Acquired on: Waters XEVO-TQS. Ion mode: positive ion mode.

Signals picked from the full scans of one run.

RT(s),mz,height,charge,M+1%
19,146.814,1.3e8,-,-
19,146.878,1.3e8,-,-
19,146.942,1.3e8,-,-
19,147.006,1.3e8,-,-
19,147.070,1.3e8,-,-
19,147.134,1.3e8,-,-
19,147.198,1.3e8,-,-
19,146.494,1.3e8,-,-
19,146.558,1.3e8,-,-
19,146.622,1.3e8,-,-
19,146.686,1.3e8,-,-
19,146.750,1.3e8,-,-
19,144.445,1.3e8,-,-
19,144.509,1.3e8,-,-
19,145.277,1.3e8,-,-
19,145.341,1.3e8,-,-
19,145.405,1.3e8,-,-
19,144.573,1.3e8,-,-
19,144.637,1.3e8,-,-
19,144.701,1.3e8,-,-
19,144.765,1.3e8,-,-
19,144.829,1.3e8,-,-
19,144.893,1.3e8,-,-
19,144.957,1.3e8,-,-
19,145.021,1.3e8,-,-
19,145.085,1.3e8,-,-
19,147.262,1.3e8,-,-
19,147.326,1.3e8,-,-
19,147.390,1.3e8,-,-
19,145.469,1.2e8,-,-
19,146.430,1.1e8,-,-
21,145.149,1.3e8,-,-
21,145.213,1.3e8,-,-
337,228.206,1.3e8,-,-
337,228.399,1.3e8,-,-
337,228.078,1.3e8,-,-
337,228.014,1.3e8,-,-
337,228.142,1.3e8,-,-
337,227.950,1.3e8,-,-
337,228.270,1.3e8,-,-
337,228.335,1.3e8,-,-
337,227.886,1.3e8,-,-
337,227.822,1.3e8,-,-
337,228.463,1.3e8,-,-
337,227.758,1.1e8,-,-
337,228.527,1.1e8,-,-
337,250.107,1.1e8,-,-
376,524.343,1.3e8,-,-
376,524.216,1.3e8,-,-
376,524.087,1.3e8,-,-
376,524.023,1.3e8,-,-
376,524.151,1.3e8,-,-
376,523.959,1.3e8,-,-
376,524.280,1.3e8,-,-
376,524.407,1.3e8,-,-
376,523.895,1.2e8,-,-
376,524.472,1.2e8,-,-
378,613.144,1.3e8,-,-
378,613.080,1.3e8,-,-
378,613.016,1.3e8,-,-
378,700.022,1.3e8,-,-
378,699.958,1.3e8,-,-
378,699.894,1.3e8,-,-
378,699.830,1.3e8,-,-
378,700.790,1.3e8,-,-
378,700.726,1.3e8,-,-
378,700.662,1.3e8,-,-
378,700.598,1.3e8,-,-
378,700.534,1.3e8,-,-
378,700.470,1.3e8,-,-
378,700.406,1.3e8,-,-
378,700.342,1.3e8,-,-
378,700.278,1.3e8,-,-
378,700.214,1.3e8,-,-
378,700.150,1.3e8,-,-
378,700.086,1.3e8,-,-
378,611.864,1.3e8,-,-
378,611.928,1.3e8,-,-
378,611.992,1.3e8,-,-
378,612.056,1.3e8,-,-
378,612.120,1.3e8,-,-
378,612.184,1.3e8,-,-
378,612.248,1.3e8,-,-
378,612.312,1.3e8,-,-
378,612.376,1.3e8,-,-
378,612.440,1.3e8,-,-
378,612.632,1.3e8,-,-
378,612.568,1.3e8,-,-
378,700.854,1.3e8,-,-
378,612.952,1.3e8,-,-
378,612.888,1.3e8,-,-
378,568.264,1.3e8,-,-
378,568.328,1.3e8,-,-
378,701.046,1.3e8,-,-
378,568.392,1.3e8,-,-
378,568.456,1.3e8,-,-
378,700.982,1.3e8,-,-
378,700.918,1.3e8,-,-
378,701.110,1.3e8,-,-
378,612.824,1.3e8,-,-
378,612.760,1.3e8,-,-
378,612.696,1.3e8,-,-
378,701.431,1.3e8,-,-
378,701.366,1.3e8,-,-
378,701.302,1.3e8,-,-
378,567.944,1.3e8,-,-
378,568.008,1.3e8,-,-
378,568.072,1.3e8,-,-
378,701.238,1.3e8,-,-
378,568.136,1.3e8,-,-
378,701.174,1.3e8,-,-
378,568.200,1.3e8,-,-
378,612.504,1.3e8,-,-
378,656.808,1.3e8,-,-
378,656.743,1.3e8,-,-
378,656.487,1.3e8,-,-
378,656.615,1.3e8,-,-
378,656.551,1.3e8,-,-
378,656.679,1.3e8,-,-
378,657.064,1.3e8,-,-
378,656.871,1.3e8,-,-
378,657.000,1.3e8,-,-
378,656.935,1.3e8,-,-
378,656.423,1.3e8,-,-
378,656.295,1.3e8,-,-
378,656.231,1.3e8,-,-
378,656.167,1.3e8,-,-
378,656.103,1.3e8,-,-
378,656.039,1.3e8,-,-
378,655.975,1.3e8,-,-
378,655.911,1.3e8,-,-
378,788.371,1.3e8,-,-
378,788.307,1.3e8,-,-
378,788.243,1.3e8,-,-
378,788.179,1.3e8,-,-
378,788.115,1.3e8,-,-
378,788.051,1.3e8,-,-
378,787.987,1.3e8,-,-
378,787.923,1.3e8,-,-
378,655.847,1.3e8,-,-
378,789.395,1.3e8,-,-
378,789.331,1.3e8,-,-
378,789.267,1.3e8,-,-
378,789.203,1.3e8,-,-
378,789.139,1.3e8,-,-
378,789.075,1.3e8,-,-
378,789.011,1.3e8,-,-
378,788.947,1.3e8,-,-
378,788.883,1.3e8,-,-
378,788.819,1.3e8,-,-
378,788.755,1.3e8,-,-
378,788.691,1.3e8,-,-
378,788.627,1.3e8,-,-
378,788.563,1.3e8,-,-
378,656.359,1.3e8,-,-
378,788.499,1.3e8,-,-
378,788.435,1.3e8,-,-
378,833.249,1.3e8,-,-
378,657.320,1.3e8,-,-
378,833.377,1.3e8,-,-
378,833.313,1.3e8,-,-
378,657.448,1.3e8,-,-
378,833.185,1.3e8,-,-
378,657.128,1.3e8,-,-
378,833.057,1.3e8,-,-
378,832.993,1.3e8,-,-
378,832.865,1.3e8,-,-
378,832.801,1.3e8,-,-
378,832.673,1.3e8,-,-
378,832.096,1.3e8,-,-
378,657.256,1.3e8,-,-
378,657.192,1.3e8,-,-
378,744.709,1.3e8,-,-
378,744.837,1.3e8,-,-
378,744.901,1.3e8,-,-
378,744.965,1.3e8,-,-
378,745.029,1.3e8,-,-
378,745.093,1.3e8,-,-
378,745.157,1.3e8,-,-
378,745.221,1.3e8,-,-
378,745.285,1.3e8,-,-
378,745.349,1.3e8,-,-
378,745.413,1.3e8,-,-
378,745.477,1.3e8,-,-
378,745.541,1.3e8,-,-
378,744.645,1.3e8,-,-
378,744.261,1.3e8,-,-
378,744.197,1.3e8,-,-
378,744.133,1.3e8,-,-
378,744.069,1.3e8,-,-
378,744.004,1.3e8,-,-
378,743.940,1.3e8,-,-
378,743.876,1.3e8,-,-
378,744.581,1.3e8,-,-
378,744.517,1.3e8,-,-
378,744.453,1.3e8,-,-
378,744.389,1.3e8,-,-
378,744.325,1.3e8,-,-
378,744.773,1.3e8,-,-
378,701.495,1.3e8,-,-
